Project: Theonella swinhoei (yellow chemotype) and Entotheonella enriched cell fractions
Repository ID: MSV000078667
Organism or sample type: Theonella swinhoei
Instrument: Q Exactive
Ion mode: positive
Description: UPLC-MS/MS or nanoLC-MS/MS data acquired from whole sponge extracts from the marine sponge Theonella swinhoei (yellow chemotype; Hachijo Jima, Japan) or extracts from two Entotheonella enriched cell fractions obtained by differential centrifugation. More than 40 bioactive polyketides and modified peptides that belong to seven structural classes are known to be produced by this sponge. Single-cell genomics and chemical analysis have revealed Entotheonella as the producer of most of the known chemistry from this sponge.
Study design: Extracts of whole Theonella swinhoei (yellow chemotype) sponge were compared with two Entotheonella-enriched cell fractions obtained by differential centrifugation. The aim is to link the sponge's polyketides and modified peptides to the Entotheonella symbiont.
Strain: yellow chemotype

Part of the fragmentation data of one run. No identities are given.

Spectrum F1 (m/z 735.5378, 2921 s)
dominant (>50%) at m/z 115.076 / 117.091.
major (20-50%) at m/z 149.023 / 175.133 / 184.073 / 227.200.
minor (5-20%) at m/z 108.086 / 109.102 / 113.060 / 133.086 / 157.122 / 233.174 / 278.284 / 283.263 / 307.263 / 520.301 / 521.304 / 522.303.

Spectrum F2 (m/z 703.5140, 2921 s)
dominant (>50%) at m/z 175.133 / 184.073 / 227.200 / 278.284 / 285.010 / 299.061 / 355.069 / 359.028.
major (20-50%) at m/z 149.023 / 157.122 / 223.063 / 225.043 / 233.175 / 264.268 / 294.279 / 307.263 / 312.325 / 356.070.

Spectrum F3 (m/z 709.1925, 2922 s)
dominant (>50%) at m/z 175.133 / 227.201.
major (20-50%) at m/z 157.122 / 233.174 / 264.268 / 278.284 / 299.258 / 313.273 / 340.357 / 537.488 / 538.491.
minor (5-20%) at m/z 149.023 / 228.204 / 255.232 / 279.287 / 282.279 / 307.262 / 647.422.

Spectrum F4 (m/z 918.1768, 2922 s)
dominant (>50%) at m/z 133.086 / 149.023 / 175.133 / 227.200 / 307.263 / 415.175 / 471.237 / 563.229 / 856.370.
major (20-50%) at m/z 157.122 / 163.112 / 225.043 / 259.169 / 264.267 / 278.284 / 299.061 / 527.301 / 564.229.

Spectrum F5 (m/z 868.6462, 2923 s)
dominant (>50%) at m/z 227.201 / 255.232 / 358.196.
major (20-50%) at m/z 149.023 / 199.169 / 283.263 / 359.199 / 389.160.
minor (5-20%) at m/z 133.086 / 175.133 / 195.084 / 228.204 / 256.235 / 302.133 / 307.263 / 343.173 / 360.196 / 390.164.

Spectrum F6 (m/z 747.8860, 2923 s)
dominant (>50%) at m/z 328.284 / 342.300.
major (20-50%) at m/z 175.133 / 184.073 / 358.196.
minor (5-20%) at m/z 157.122 / 195.084 / 227.200 / 233.175 / 285.009 / 299.061 / 307.263 / 329.288 / 343.303 / 355.069 / 359.028 / 359.199 / 361.026.

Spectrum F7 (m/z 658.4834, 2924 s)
dominant (>50%) at m/z 227.201 / 233.175 / 278.284.
major (20-50%) at m/z 228.204 / 264.268 / 276.268 / 290.284 / 307.263 / 355.070 / 576.496.
minor (5-20%) at m/z 291.217 / 299.061 / 447.293 / 464.239 / 505.334 / 563.376 / 577.500 / 621.417.

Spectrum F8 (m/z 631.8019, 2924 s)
dominant (>50%) at m/z 264.268.
major (20-50%) at m/z 175.133 / 278.284.
minor (5-20%) at m/z 149.023 / 157.122 / 171.138 / 227.201 / 228.204 / 233.175 / 265.272 / 279.287 / 309.279 / 310.282 / 362.236.
trace (<5%) at m/z 133.086 / 287.007 / 301.059 / 357.068.

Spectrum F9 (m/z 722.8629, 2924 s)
dominant (>50%) at m/z 175.133 / 278.284.
major (20-50%) at m/z 157.122 / 227.200 / 233.175 / 264.268 / 307.263 / 313.273 / 413.266 / 535.473 / 551.504.
minor (5-20%) at m/z 171.138 / 199.169 / 255.232 / 279.288 / 301.141 / 536.476 / 537.490.

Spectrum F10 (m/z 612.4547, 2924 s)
dominant (>50%) at m/z 227.200.
major (20-50%) at m/z 175.133 / 264.268 / 285.009 / 299.061 / 355.070 / 499.240.
minor (5-20%) at m/z 149.023 / 157.122 / 228.204 / 233.175 / 278.284 / 286.010 / 287.007 / 356.070 / 357.068 / 526.183 / 537.209.

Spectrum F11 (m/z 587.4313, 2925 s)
dominant (>50%) at m/z 149.023 / 175.133 / 227.201 / 228.204.
major (20-50%) at m/z 157.122 / 233.175 / 587.439.
minor (5-20%) at m/z 133.086 / 167.034 / 173.072 / 174.072 / 199.169 / 202.093 / 264.065 / 283.263 / 304.096 / 362.139 / 413.266.

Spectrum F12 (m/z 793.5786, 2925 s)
dominant (>50%) at m/z 115.076 / 117.091 / 149.023 / 175.133 / 227.201 / 255.232 / 313.273.
major (20-50%) at m/z 113.060 / 133.086 / 157.122 / 307.263 / 311.258.
minor (5-20%) at m/z 121.101 / 123.117 / 135.117 / 233.175 / 314.277 / 549.487.
